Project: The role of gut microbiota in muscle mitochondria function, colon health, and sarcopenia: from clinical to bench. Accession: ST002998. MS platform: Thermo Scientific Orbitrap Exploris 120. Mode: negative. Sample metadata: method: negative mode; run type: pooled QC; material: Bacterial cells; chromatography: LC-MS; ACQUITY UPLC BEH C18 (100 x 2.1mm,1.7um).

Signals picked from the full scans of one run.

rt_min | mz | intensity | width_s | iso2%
4.23 | 609.8 | 2.3e5 | 3 | -
4.23 | 271.6 | 2.2e5 | 3 | -
4.23 | 507.7 | 2.0e5 | 3 | -
4.23 | 648.4 | 1.9e5 | 3 | -
4.23 | 719.3 | 1.2e5 | 5 | -
4.23 | 798.9 | 1.2e5 | 3 | -
4.23 | 212.0 | 1.1e5 | 3 | -
4.23 | 366.6 | 1.1e5 | 9 | -
4.23 | 859.4 | 8.6e4 | 3 | -
4.24 | 232.1 | 1.7e6 | 3 | -
4.24 | 319.1 | 1.4e6 | 6 | -
4.24 | 392.7 | 1.4e6 | 3 | -
4.24 | 544.2 | 1.0e6 | 3 | -
4.24 | 300.0 | 9.0e5 | 4 | -
4.24 | 395.1 | 8.5e5 | 4 | -
4.24 | 385.2 | 7.9e5 | 3 | -
4.24 | 417.2 | 6.6e5 | 3 | -
4.24 | 393.2 | 6.1e5 | 3 | -
4.24 | 786.4 | 4.9e5 | 3 | -
4.24 | 548.2 | 4.9e5 | 4 | -
4.24 | 303.1 | 4.7e5 | 5 | -
4.24 | 608.3 | 3.9e5 | 5 | -
4.24 | 189.0 | 2.8e5 | 4 | -
4.24 | 509.7 | 2.6e5 | 3 | -
4.24 | 469.3 | 2.4e5 | 5 | -
4.24 | 335.1 | 1.8e5 | 7 | -
4.24 | 315.1 | 1.7e5 | 4 | -
4.24 | 384.2 | 1.6e5 | 4 | -
4.24 | 416.7 | 1.4e5 | 3 | -
4.24 | 610.3 | 1.3e5 | 3 | -
4.24 | 850.9 | 1.2e5 | 3 | -
4.24 | 560.2 | 1.2e5 | 4 | -
4.24 | 417.7 | 1.0e5 | 4 | -
4.24 | 467.1 | 9.9e4 | 5 | -
4.24 | 312.0 | 8.2e4 | 7 | -
4.25 | 317.1 | 1.1e6 | 3 | -
4.25 | 230.1 | 8.5e5 | 4 | -
4.25 | 598.3 | 5.1e5 | 3 | -
4.25 | 298.1 | 4.8e5 | 3 | -
4.25 | 305.1 | 4.8e5 | 4 | -
4.25 | 639.3 | 3.1e5 | 3 | -
4.25 | 457.6 | 3.1e5 | 3 | -
4.25 | 685.3 | 2.9e5 | 4 | 24
4.25 | 596.3 | 2.8e5 | 3 | -
4.25 | 457.2 | 2.7e5 | 3 | -
4.25 | 596.8 | 2.5e5 | 3 | -
4.25 | 461.7 | 2.0e5 | 3 | -
4.25 | 458.5 | 2.0e5 | 3 | -
4.25 | 249.0 | 2.0e5 | 3 | -
4.25 | 427.2 | 1.9e5 | 3 | -
4.25 | 535.2 | 1.8e5 | 3 | -
4.25 | 667.3 | 1.7e5 | 3 | -
4.25 | 431.7 | 1.4e5 | 3 | -
4.25 | 775.8 | 1.3e5 | 5 | -
4.25 | 271.1 | 1.1e5 | 3 | -
4.25 | 483.7 | 1.1e5 | 5 | -
4.25 | 689.3 | 9.1e4 | 7 | -
4.25 | 662.2 | 9.1e4 | 9 | -
4.25 | 452.2 | 9.0e4 | 7 | -
4.26 | 476.2 | 1.7e6 | 4 | -
4.26 | 386.1 | 1.5e6 | 3 | -
4.26 | 276.1 | 8.4e5 | 7 | -
4.26 | 519.3 | 6.4e5 | 3 | -
4.26 | 404.1 | 6.4e5 | 3 | -
4.26 | 490.2 | 6.3e5 | 4 | 10
4.26 | 290.1 | 4.9e5 | 4 | -
4.26 | 301.2 | 4.3e5 | 5 | -
4.26 | 244.0 | 4.2e5 | 5 | -
4.26 | 458.0 | 4.1e5 | 3 | -
4.26 | 352.1 | 3.7e5 | 5 | -
4.26 | 469.2 | 3.3e5 | 8 | -
4.26 | 519.8 | 3.1e5 | 3 | -
4.26 | 443.2 | 2.4e5 | 4 | -
4.26 | 280.1 | 2.4e5 | 3 | -
4.26 | 783.4 | 2.2e5 | 3 | -
4.26 | 642.3 | 2.2e5 | 4 | -
4.26 | 329.0 | 1.9e5 | 4 | -
4.26 | 775.3 | 1.9e5 | 4 | -
4.26 | 633.3 | 1.5e5 | 3 | -
4.26 | 214.1 | 1.4e5 | 7 | -
4.26 | 391.7 | 1.3e5 | 4 | -
4.26 | 623.3 | 9.5e4 | 8 | -
4.26 | 432.7 | 9.5e4 | 3 | -
4.26 | 535.7 | 9.1e4 | 3 | -
4.26 | 469.6 | 8.8e4 | 3 | -
4.27 | 236.0 | 2.0e6 | 3 | 4
4.27 | 260.0 | 1.6e6 | 3 | -
4.27 | 262.1 | 1.3e6 | 4 | -
4.27 | 361.1 | 7.7e5 | 3 | -
4.27 | 302.1 | 5.2e5 | 4 | -
4.27 | 510.2 | 5.2e5 | 3 | -
4.27 | 383.0 | 5.2e5 | 3 | -
4.27 | 288.0 | 5.0e5 | 3 | -
4.27 | 357.1 | 4.6e5 | 3 | -
4.27 | 715.3 | 3.8e5 | 3 | -
4.27 | 291.1 | 3.2e5 | 5 | -
4.27 | 626.8 | 3.0e5 | 3 | -
4.27 | 228.1 | 2.9e5 | 3 | -
4.27 | 311.0 | 2.9e5 | 6 | -
4.27 | 184.1 | 2.7e5 | 6 | -
4.27 | 510.7 | 2.6e5 | 3 | -
4.27 | 455.7 | 2.1e5 | 3 | -
4.27 | 256.1 | 2.1e5 | 3 | -
4.27 | 207.0 | 2.1e5 | 5 | -
4.27 | 627.3 | 1.9e5 | 3 | -
4.27 | 182.0 | 1.8e5 | 3 | -
4.27 | 428.7 | 1.7e5 | 3 | -
4.27 | 357.6 | 1.4e5 | 3 | -
4.27 | 456.2 | 1.1e5 | 6 | -
4.27 | 695.8 | 1.1e5 | 3 | -
4.27 | 407.7 | 9.9e4 | 5 | -
4.27 | 281.2 | 9.7e4 | 4 | -
4.27 | 168.0 | 8.3e4 | 7 | -
4.27 | 198.0 | 7.4e4 | 3 | -
4.27 | 562.7 | 7.2e4 | 5 | -
4.28 | 618.3 | 2.4e6 | 3 | 7
4.28 | 347.2 | 7.5e5 | 3 | -
4.28 | 308.6 | 5.9e5 | 3 | -
4.28 | 218.0 | 5.5e5 | 3 | -
4.28 | 287.1 | 5.2e5 | 5 | -
4.28 | 219.1 | 3.6e5 | 5 | -
4.28 | 422.1 | 3.3e5 | 4 | -
4.28 | 325.5 | 3.2e5 | 3 | -
4.28 | 652.1 | 3.1e5 | 4 | -
4.28 | 381.1 | 3.1e5 | 4 | -
4.28 | 865.4 | 2.7e5 | 3 | -
4.28 | 524.2 | 2.1e5 | 3 | -
4.28 | 269.1 | 1.9e5 | 4 | -
4.28 | 436.2 | 1.8e5 | 3 | -
4.28 | 309.1 | 1.8e5 | 5 | -
4.28 | 426.1 | 1.7e5 | 5 | -
4.28 | 551.3 | 1.6e5 | 2 | -
4.28 | 329.1 | 1.6e5 | 4 | -
4.28 | 349.1 | 1.5e5 | 6 | -
4.28 | 561.2 | 1.3e5 | 5 | -
4.28 | 493.2 | 9.5e4 | 11 | -
4.28 | 653.1 | 8.4e4 | 4 | -
4.28 | 644.3 | 8.1e4 | 5 | -
4.28 | 369.0 | 8.0e4 | 11 | -
4.29 | 441.7 | 2.1e6 | 3 | -
4.29 | 442.2 | 9.7e5 | 3 | -
4.29 | 884.4 | 7.2e5 | 3 | 14
4.29 | 199.0 | 6.9e5 | 4 | -
4.29 | 401.1 | 6.2e5 | 3 | -
4.29 | 341.1 | 5.8e5 | 4 | -
4.29 | 257.1 | 5.8e5 | 3 | -
4.29 | 273.1 | 5.5e5 | 5 | -
4.29 | 599.3 | 5.4e5 | 3 | -
4.29 | 403.6 | 4.7e5 | 4 | -
4.29 | 501.2 | 3.3e5 | 7 | -
4.29 | 372.1 | 2.6e5 | 5 | -
4.29 | 483.1 | 1.7e5 | 5 | -
4.29 | 338.1 | 1.5e5 | 3 | -
4.29 | 608.8 | 1.5e5 | 3 | -
4.29 | 400.2 | 1.4e5 | 5 | -
4.29 | 741.4 | 1.3e5 | 3 | -
4.29 | 364.1 | 1.2e5 | 9 | -
4.29 | 297.2 | 1.0e5 | 27 | -
4.29 | 804.4 | 8.0e4 | 3 | -
4.30 | 531.2 | 2.2e6 | 3 | -
4.30 | 545.2 | 8.3e5 | 3 | -
4.30 | 354.1 | 7.0e5 | 5 | -
4.30 | 306.1 | 5.1e5 | 3 | -
4.30 | 616.3 | 3.8e5 | 3 | -
4.30 | 808.3 | 3.2e5 | 3 | -
4.30 | 599.8 | 3.0e5 | 4 | -
4.30 | 720.3 | 2.4e5 | 3 | -
4.30 | 374.1 | 2.4e5 | 3 | -
4.30 | 489.1 | 2.4e5 | 4 | -
4.30 | 242.1 | 2.3e5 | 3 | -
4.30 | 370.2 | 2.3e5 | 4 | -
4.30 | 682.3 | 2.0e5 | 3 | -
4.30 | 936.4 | 1.8e5 | 3 | -
4.30 | 647.3 | 1.5e5 | 3 | -
4.30 | 707.3 | 1.5e5 | 5 | -
4.30 | 359.7 | 1.4e5 | 3 | -
4.30 | 602.2 | 1.4e5 | 4 | -
4.30 | 675.3 | 1.2e5 | 3 | -
4.30 | 467.7 | 1.1e5 | 4 | -
4.30 | 682.8 | 1.0e5 | 4 | -
4.30 | 326.1 | 9.8e4 | 6 | -
4.30 | 522.2 | 8.2e4 | 5 | -
4.30 | 765.9 | 8.2e4 | 3 | -
4.31 | 567.3 | 1.4e6 | 3 | -
4.31 | 292.1 | 1.2e6 | 3 | -
4.31 | 459.1 | 6.6e5 | 3 | -
4.31 | 293.0 | 5.9e5 | 4 | -
4.31 | 376.1 | 5.8e5 | 3 | -
4.31 | 1094.5 | 5.0e5 | 3 | -
4.31 | 446.1 | 3.4e5 | 3 | -
4.31 | 233.0 | 3.3e5 | 4 | -
4.31 | 736.3 | 3.1e5 | 3 | -
4.31 | 512.7 | 2.6e5 | 3 | -
4.31 | 637.3 | 2.3e5 | 3 | -
4.31 | 513.2 | 2.0e5 | 3 | -
4.31 | 473.2 | 1.8e5 | 5 | -
4.31 | 121.0 | 1.6e5 | 21 | -
4.31 | 851.4 | 1.5e5 | 8 | -
4.31 | 489.6 | 1.1e5 | 3 | -
4.31 | 625.1 | 9.9e4 | 3 | -
4.31 | 540.7 | 9.5e4 | 3 | -
4.31 | 843.4 | 9.3e4 | 3 | -
4.31 | 534.2 | 7.9e4 | 8 | -
4.33 | 604.2 | 1.5e6 | 4 | -
4.33 | 243.1 | 1.4e6 | 3 | -
4.33 | 476.2 | 9.5e5 | 5 | -
4.33 | 279.0 | 8.9e5 | 3 | -
4.33 | 301.6 | 5.6e5 | 3 | -
4.33 | 125.0 | 5.3e5 | 3 | -
4.33 | 255.2 | 4.9e5 | 11 | -
4.33 | 348.1 | 4.5e5 | 3 | -
4.33 | 330.1 | 3.5e5 | 5 | -
4.33 | 411.7 | 2.2e5 | 2 | -
4.33 | 750.3 | 1.9e5 | 3 | -
4.33 | 367.6 | 1.8e5 | 3 | -
4.33 | 427.7 | 1.7e5 | 3 | -
4.33 | 749.4 | 1.6e5 | 3 | -
4.33 | 632.2 | 1.6e5 | 5 | -
4.33 | 515.2 | 1.6e5 | 8 | -
4.33 | 489.2 | 1.3e5 | 5 | -
4.33 | 582.2 | 1.3e5 | 5 | -
4.33 | 421.2 | 1.1e5 | 7 | -
4.34 | 261.1 | 2.5e6 | 3 | -
4.34 | 189.0 | 2.2e6 | 2 | -
4.34 | 346.1 | 1.8e6 | 3 | -
4.34 | 691.2 | 6.7e5 | 3 | -
4.34 | 779.9 | 6.0e5 | 4 | -
4.34 | 780.4 | 5.7e5 | 3 | -
4.34 | 457.5 | 5.1e5 | 3 | -
4.34 | 248.0 | 4.2e5 | 2 | -
4.34 | 235.0 | 4.1e5 | 3 | -
4.34 | 461.1 | 3.9e5 | 2 | -
4.34 | 332.1 | 3.0e5 | 6 | -
4.34 | 540.2 | 2.5e5 | 3 | -
4.34 | 389.7 | 2.1e5 | 2 | -
4.34 | 487.2 | 2.0e5 | 5 | -
4.34 | 792.3 | 1.9e5 | 3 | -
4.35 | 274.1 | 2.4e6 | 3 | -
4.35 | 295.0 | 1.1e6 | 3 | -
4.35 | 430.2 | 8.2e5 | 2 | -
4.35 | 477.5 | 3.7e5 | 3 | -
4.35 | 378.2 | 3.7e5 | 5 | -
4.35 | 460.2 | 3.4e5 | 3 | -
4.35 | 841.4 | 2.9e5 | 3 | -
4.35 | 563.2 | 2.8e5 | 5 | -
4.36 | 517.2 | 1.7e6 | 3 | -
4.36 | 217.0 | 1.0e6 | 3 | -
4.36 | 746.4 | 6.9e5 | 3 | -
4.36 | 433.2 | 6.5e5 | 4 | -
4.36 | 372.7 | 6.3e5 | 3 | -
4.36 | 629.1 | 5.1e5 | 3 | -
4.36 | 117.0 | 3.9e5 | 5 | -
4.36 | 258.1 | 2.7e5 | 4 | -
4.37 | 85.0 | 2.1e6 | 5 | -
4.37 | 201.0 | 1.7e6 | 5 | -
4.37 | 405.0 | 1.5e6 | 5 | -
4.37 | 503.0 | 1.0e6 | 3 | -
4.37 | 155.0 | 6.8e5 | 4 | -
4.37 | 229.0 | 4.7e5 | 3 | -
4.37 | 361.2 | 3.3e5 | 3 | -
4.37 | 216.0 | 3.0e5 | 6 | -
4.37 | 473.7 | 2.4e5 | 3 | -
4.37 | 213.0 | 2.3e5 | 5 | -
4.37 | 451.0 | 2.0e5 | 4 | -
4.38 | 131.0 | 1.3e6 | 4 | -
4.38 | 311.0 | 1.3e6 | 3 | -
4.38 | 202.1 | 9.9e5 | 6 | -
4.38 | 596.7 | 2.5e5 | 7 | -
4.38 | 156.1 | 1.8e5 | 8 | -
4.39 | 390.0 | 2.6e6 | 4 | -
4.39 | 408.0 | 2.3e6 | 3 | -
4.39 | 245.1 | 9.6e5 | 4 | -
4.39 | 412.9 | 8.8e5 | 3 | -
4.39 | 359.2 | 7.5e5 | 3 | -
4.39 | 318.1 | 5.7e5 | 3 | -
4.39 | 317.1 | 4.8e5 | 7 | -
4.39 | 241.1 | 4.8e5 | 5 | -
4.39 | 217.1 | 3.2e5 | 3 | -
4.40 | 475.7 | 8.8e5 | 3 | -
4.40 | 645.2 | 7.9e5 | 3 | -
4.40 | 289.0 | 2.6e5 | 6 | -
4.41 | 296.0 | 1.5e6 | 5 | -
4.41 | 292.9 | 6.2e5 | 5 | -
4.41 | 255.2 | 4.9e5 | 9 | -
4.41 | 402.2 | 3.5e5 | 3 | -
4.41 | 314.9 | 3.2e5 | 7 | -
4.41 | 410.7 | 2.8e5 | 3 | -
4.41 | 313.5 | 2.4e5 | 3 | -
4.41 | 282.2 | 2.4e5 | 4 | -
4.42 | 174.9 | 8.1e5 | 9 | -
4.42 | 597.2 | 5.8e5 | 5 | -
4.44 | 730.8 | 7.0e5 | 4 | -
4.44 | 672.2 | 5.5e5 | 3 | -
4.44 | 335.6 | 5.5e5 | 3 | -
4.44 | 628.1 | 4.2e5 | 3 | -
4.44 | 816.3 | 4.1e5 | 3 | -
4.44 | 633.8 | 2.8e5 | 3 | -
4.45 | 547.7 | 2.2e6 | 3 | -
4.45 | 389.1 | 9.2e5 | 3 | -
4.45 | 335.2 | 8.4e5 | 7 | -
4.45 | 429.7 | 6.6e5 | 3 | -
4.45 | 596.2 | 4.6e5 | 3 | -
4.45 | 477.1 | 4.0e5 | 3 | -
4.45 | 430.2 | 2.5e5 | 3 | -
4.45 | 475.2 | 1.3e5 | 5 | -
4.46 | 637.3 | 3.9e5 | 3 | -
4.46 | 333.1 | 3.8e5 | 3 | -
4.46 | 660.8 | 3.4e5 | 5 | -
4.46 | 341.1 | 3.3e5 | 4 | -
4.46 | 661.3 | 3.2e5 | 6 | -
4.46 | 283.3 | 3.1e5 | 29 | -
4.46 | 601.8 | 2.4e5 | 3 | -
4.46 | 647.8 | 2.0e5 | 3 | -
4.46 | 789.4 | 1.9e5 | 3 | -
4.46 | 837.9 | 1.9e5 | 4 | -
4.46 | 439.1 | 1.8e5 | 4 | -
4.46 | 524.7 | 1.5e5 | 5 | -
4.46 | 605.2 | 1.4e5 | 3 | -
4.46 | 142.0 | 1.3e5 | 19 | -
4.47 | 503.2 | 1.1e6 | 7 | -
4.47 | 601.1 | 8.2e5 | 4 | -
4.47 | 473.1 | 4.7e5 | 3 | -
4.47 | 75.0 | 3.9e5 | 8 | -
4.47 | 637.8 | 3.4e5 | 3 | -
4.47 | 837.4 | 2.8e5 | 4 | -
4.47 | 436.2 | 2.5e5 | 5 | -
4.47 | 567.7 | 2.4e5 | 3 | -
4.47 | 521.2 | 1.9e5 | 5 | -
4.47 | 492.2 | 1.9e5 | 7 | -
4.47 | 602.2 | 1.8e5 | 7 | -
4.48 | 425.1 | 8.7e5 | 3 | -
4.48 | 252.6 | 8.6e5 | 3 | -
4.48 | 442.2 | 2.7e5 | 4 | -
4.48 | 600.3 | 2.4e5 | 3 | -
4.48 | 584.3 | 1.6e5 | 4 | -
4.48 | 552.3 | 1.4e5 | 5 | -
4.49 | 357.0 | 7.4e5 | 4 | -
4.49 | 333.5 | 6.4e5 | 3 | -
4.49 | 548.8 | 4.4e5 | 3 | -
4.49 | 203.1 | 4.2e5 | 3 | -
4.49 | 509.2 | 2.1e5 | 5 | -
4.49 | 626.3 | 2.0e5 | 3 | -
4.49 | 680.8 | 1.7e5 | 5 | -
4.49 | 121.0 | 1.7e5 | 10 | -
4.49 | 597.8 | 1.5e5 | 3 | -
4.49 | 579.6 | 9.7e4 | 5 | -
4.49 | 563.2 | 7.6e4 | 5 | -
4.50 | 336.6 | 1.3e6 | 3 | -
4.50 | 519.7 | 3.7e5 | 3 | -
4.50 | 331.2 | 3.5e5 | 3 | -
4.50 | 412.1 | 3.3e5 | 3 | -
4.50 | 668.1 | 3.2e5 | 3 | -
4.50 | 403.2 | 2.6e5 | 3 | -
4.50 | 520.7 | 2.5e5 | 4 | -
4.50 | 844.9 | 2.2e5 | 5 | -
4.50 | 364.2 | 2.1e5 | 3 | -
4.50 | 520.2 | 1.6e5 | 4 | -
4.50 | 811.8 | 1.6e5 | 3 | -
4.50 | 281.2 | 1.4e5 | 7 | -
4.50 | 592.7 | 1.1e5 | 3 | -
4.50 | 156.1 | 1.0e5 | 4 | -
4.51 | 762.3 | 8.4e5 | 3 | -
4.51 | 771.2 | 7.9e5 | 3 | -
4.51 | 762.8 | 7.0e5 | 3 | -
4.51 | 726.8 | 2.6e5 | 3 | -
4.51 | 559.7 | 2.0e5 | 4 | -
4.51 | 726.3 | 1.9e5 | 4 | -
4.51 | 590.7 | 1.9e5 | 5 | -
4.51 | 586.3 | 1.9e5 | 5 | -
4.51 | 811.3 | 1.7e5 | 3 | -
4.51 | 797.4 | 1.5e5 | 4 | -
4.51 | 511.2 | 1.3e5 | 3 | -
4.51 | 512.2 | 1.2e5 | 5 | -
4.51 | 122.0 | 1.1e5 | 9 | -
4.51 | 610.6 | 1.1e5 | 9 | -
4.51 | 231.1 | 7.5e4 | 5 | -
4.53 | 422.1 | 8.9e5 | 3 | -
4.53 | 549.2 | 6.2e5 | 3 | -
4.53 | 845.3 | 4.6e5 | 3 | -
4.53 | 394.2 | 2.5e5 | 5 | -
4.53 | 572.3 | 2.2e5 | 3 | -
4.53 | 440.6 | 9.1e4 | 3 | -
4.53 | 148.0 | 7.9e4 | 8 | -
4.54 | 406.1 | 4.9e5 | 3 | -
4.54 | 422.6 | 3.4e5 | 3 | -
4.54 | 432.7 | 2.7e5 | 5 | -
4.54 | 367.1 | 2.7e5 | 3 | -
4.54 | 624.8 | 2.6e5 | 3 | -
4.54 | 510.7 | 2.3e5 | 4 | -
4.54 | 194.0 | 2.3e5 | 8 | -
4.54 | 406.6 | 1.2e5 | 3 | -
4.54 | 625.3 | 1.1e5 | 5 | -
4.54 | 496.6 | 1.1e5 | 4 | -
4.54 | 768.3 | 1.1e5 | 6 | -
4.54 | 627.1 | 1.1e5 | 7 | -
4.54 | 562.2 | 9.5e4 | 5 | -
4.54 | 700.3 | 8.5e4 | 4 | -
4.55 | 486.2 | 1.5e6 | 3 | -
4.55 | 543.7 | 1.2e6 | 4 | -
4.55 | 540.2 | 9.4e5 | 3 | -
